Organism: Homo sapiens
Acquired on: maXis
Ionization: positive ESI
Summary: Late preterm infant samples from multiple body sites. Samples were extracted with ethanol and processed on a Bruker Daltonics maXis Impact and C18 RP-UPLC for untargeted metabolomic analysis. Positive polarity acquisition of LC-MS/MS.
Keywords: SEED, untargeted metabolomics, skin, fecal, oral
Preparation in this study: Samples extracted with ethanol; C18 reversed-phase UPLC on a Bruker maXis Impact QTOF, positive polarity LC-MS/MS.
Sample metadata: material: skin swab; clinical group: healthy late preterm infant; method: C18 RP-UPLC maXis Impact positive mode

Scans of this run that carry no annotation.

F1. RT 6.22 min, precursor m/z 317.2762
x=95.0885 y=2
x=105.0364 y=30
x=106.0406 y=3
x=149.0635 y=100
x=150.0671 y=11

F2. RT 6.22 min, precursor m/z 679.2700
x=337.1140 y=49
x=338.1168 y=10
x=339.1214 y=2
x=361.2394 y=2
x=365.1451 y=100
x=366.1482 y=15
x=367.1542 y=2
x=367.2199 y=2

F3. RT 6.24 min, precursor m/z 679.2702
x=337.1135 y=44
x=338.1152 y=8
x=365.1452 y=100
x=365.2372 y=3
x=366.1494 y=19
x=367.1530 y=3
x=367.2192 y=2

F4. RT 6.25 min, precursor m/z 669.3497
x=233.0800 y=16
x=247.0913 y=10
x=337.1128 y=100
x=338.1190 y=22
x=353.1062 y=7
x=353.2093 y=9
x=355.2271 y=13
x=371.2220 y=24
x=372.2242 y=9
x=373.2355 y=87
x=374.2382 y=11
x=391.2438 y=25
x=511.1779 y=12
x=669.3442 y=12

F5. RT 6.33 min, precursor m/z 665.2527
x=337.1134 y=65
x=338.1171 y=12
x=351.1292 y=100
x=352.1335 y=20
x=353.1360 y=4
x=369.2046 y=2
x=371.2206 y=4

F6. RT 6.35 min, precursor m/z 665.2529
x=337.1142 y=76
x=338.1168 y=15
x=351.1289 y=100
x=352.1329 y=23
x=353.1374 y=2
x=371.2200 y=4

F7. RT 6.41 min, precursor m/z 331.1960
x=105.0361 y=29
x=119.0539 y=6
x=149.0641 y=100
x=150.0670 y=12
x=163.0800 y=12
x=215.0274 y=3
x=331.1976 y=4

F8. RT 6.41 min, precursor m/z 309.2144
x=105.0370 y=8
x=107.0864 y=7
x=123.0476 y=17
x=124.0513 y=7
x=149.0663 y=7
x=151.1169 y=7
x=164.1075 y=6
x=165.0949 y=41
x=166.0986 y=9
x=179.1104 y=9
x=192.1429 y=6
x=193.1268 y=100
x=194.1297 y=14
x=293.2169 y=7

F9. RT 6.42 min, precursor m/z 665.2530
x=337.0623 y=4
x=337.1132 y=68
x=338.1183 y=17
x=345.1884 y=4
x=349.1937 y=3
x=351.1293 y=100
x=351.2218 y=3
x=352.1334 y=25
x=353.1371 y=4
x=353.2090 y=3
x=369.2016 y=3
x=371.2178 y=4
x=622.0456 y=3
x=663.4478 y=14

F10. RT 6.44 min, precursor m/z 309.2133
x=105.0380 y=9
x=123.0474 y=7
x=149.0621 y=4
x=151.1191 y=7
x=163.0777 y=4
x=165.0945 y=100
x=166.0989 y=16
x=179.1113 y=9
x=179.1477 y=4
x=193.1281 y=39
x=194.1306 y=5
x=245.1970 y=4
x=263.2082 y=11
x=291.2038 y=5

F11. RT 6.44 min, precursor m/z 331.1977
x=105.0369 y=37
x=106.0416 y=3
x=119.0530 y=5
x=149.0634 y=100
x=150.0650 y=12
x=163.0785 y=10
x=164.0850 y=3
x=215.0253 y=4
x=331.1959 y=5

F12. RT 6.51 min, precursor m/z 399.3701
x=107.0900 y=6
x=149.0654 y=12
x=159.0794 y=22
x=197.0141 y=6
x=215.0292 y=8
x=296.3021 y=100
x=297.3061 y=18

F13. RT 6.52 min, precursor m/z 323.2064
x=98.9856 y=9
x=109.0078 y=16
x=137.0046 y=100
x=138.9834 y=8
x=155.0150 y=15
x=156.9947 y=19
x=223.0788 y=7
x=321.2182 y=5

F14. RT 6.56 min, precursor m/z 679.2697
x=335.1990 y=3
x=337.1140 y=100
x=338.1171 y=21
x=339.1195 y=3
x=353.2083 y=3
x=365.1463 y=65
x=366.1495 y=13

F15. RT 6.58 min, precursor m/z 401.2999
x=116.9758 y=2
x=149.0631 y=4
x=159.0789 y=2
x=163.0799 y=4
x=197.0205 y=2
x=215.0285 y=4
x=287.0828 y=2
x=296.3034 y=13
x=297.3006 y=2
x=399.3198 y=5
x=401.2992 y=100

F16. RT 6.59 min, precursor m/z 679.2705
x=337.1143 y=100
x=338.1177 y=21
x=339.1212 y=2
x=365.1461 y=68
x=366.1501 y=15

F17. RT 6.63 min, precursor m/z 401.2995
x=105.0395 y=12
x=149.0673 y=7
x=163.0791 y=12
x=175.1160 y=7
x=197.0165 y=9
x=215.0299 y=14
x=296.3057 y=12
x=297.3001 y=5
x=399.3156 y=14
x=401.2990 y=100

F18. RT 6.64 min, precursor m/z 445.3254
x=105.0361 y=12
x=149.0604 y=4
x=163.0786 y=5
x=295.0862 y=5
x=443.3177 y=6
x=445.3262 y=100

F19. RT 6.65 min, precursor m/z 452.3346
x=105.0362 y=24
x=145.1249 y=18
x=149.0627 y=17
x=154.0916 y=13
x=155.0752 y=100
x=157.0901 y=28
x=163.1372 y=34
x=173.0846 y=15
x=215.0288 y=13
x=217.1100 y=25
x=295.0845 y=39
x=317.2045 y=23
x=449.2618 y=20
x=449.2987 y=14

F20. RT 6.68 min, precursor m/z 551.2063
x=105.0374 y=11
x=149.0639 y=100
x=150.0674 y=12
x=193.0916 y=8

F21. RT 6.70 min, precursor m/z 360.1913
x=105.0371 y=98
x=106.0404 y=6
x=163.0799 y=100
x=164.0834 y=10
x=179.0066 y=3
x=197.0190 y=6
x=215.0284 y=11

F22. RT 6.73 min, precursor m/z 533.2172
x=105.0370 y=94
x=163.0804 y=100
x=164.0837 y=12
x=215.0288 y=17
x=301.1178 y=35
x=362.1387 y=98
x=363.1410 y=10
x=381.1128 y=15
x=399.1239 y=60
x=400.1273 y=14
x=503.1532 y=96
x=504.1566 y=29
x=521.1642 y=36
x=522.1669 y=11

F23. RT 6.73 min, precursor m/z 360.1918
x=105.0371 y=93
x=106.0401 y=7
x=163.0802 y=100
x=164.0840 y=9
x=179.0065 y=5
x=197.0182 y=9
x=215.0292 y=15

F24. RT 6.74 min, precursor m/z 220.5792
x=56.9710 y=4
x=77.0433 y=7
x=95.0514 y=9
x=105.0377 y=72
x=106.0434 y=5
x=150.9892 y=24
x=160.9940 y=15
x=168.9985 y=10
x=179.0062 y=24
x=197.0174 y=63
x=198.0201 y=4
x=209.0323 y=3
x=211.0348 y=6
x=215.0291 y=100

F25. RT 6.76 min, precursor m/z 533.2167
x=105.0369 y=91
x=163.0800 y=100
x=164.0840 y=10
x=197.0186 y=10
x=215.0290 y=16
x=301.1178 y=35
x=362.1384 y=94
x=363.1414 y=13
x=381.1125 y=15
x=399.1233 y=63
x=400.1270 y=13
x=503.1536 y=88
x=504.1566 y=26
x=521.1641 y=31

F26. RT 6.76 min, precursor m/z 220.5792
x=56.9717 y=5
x=77.0418 y=5
x=95.0513 y=9
x=105.0376 y=67
x=106.0411 y=8
x=150.9891 y=26
x=160.9977 y=22
x=169.0009 y=12
x=179.0070 y=39
x=197.0188 y=73
x=211.0327 y=4
x=212.9948 y=6
x=215.0287 y=100
x=216.0336 y=7

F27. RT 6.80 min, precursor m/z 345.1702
x=105.0371 y=98
x=106.0405 y=8
x=163.0803 y=100
x=164.0839 y=13

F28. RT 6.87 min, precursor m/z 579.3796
x=89.0632 y=49
x=121.0682 y=55
x=124.0850 y=29
x=133.0895 y=100
x=144.0813 y=35
x=165.0958 y=27
x=166.0961 y=31
x=177.1171 y=65
x=247.2114 y=49
x=291.2385 y=23
x=363.1910 y=23
x=407.2158 y=44
x=495.2720 y=30
x=577.3566 y=23

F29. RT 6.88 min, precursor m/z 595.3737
x=89.0629 y=7
x=121.0688 y=6
x=133.0908 y=19
x=144.0814 y=11
x=166.0954 y=6
x=177.1174 y=12
x=247.2130 y=8
x=291.2412 y=5
x=407.2181 y=7
x=451.2426 y=11
x=495.2739 y=4
x=593.3592 y=39
x=593.6933 y=36
x=595.3656 y=100

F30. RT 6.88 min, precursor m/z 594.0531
x=89.0630 y=51
x=121.0675 y=40
x=133.0899 y=100
x=144.0816 y=59
x=147.0842 y=21
x=166.0968 y=33
x=177.1172 y=54
x=188.1059 y=31
x=247.2112 y=64
x=291.2377 y=37
x=363.1920 y=24
x=407.2155 y=56
x=451.2407 y=41
x=495.2703 y=29
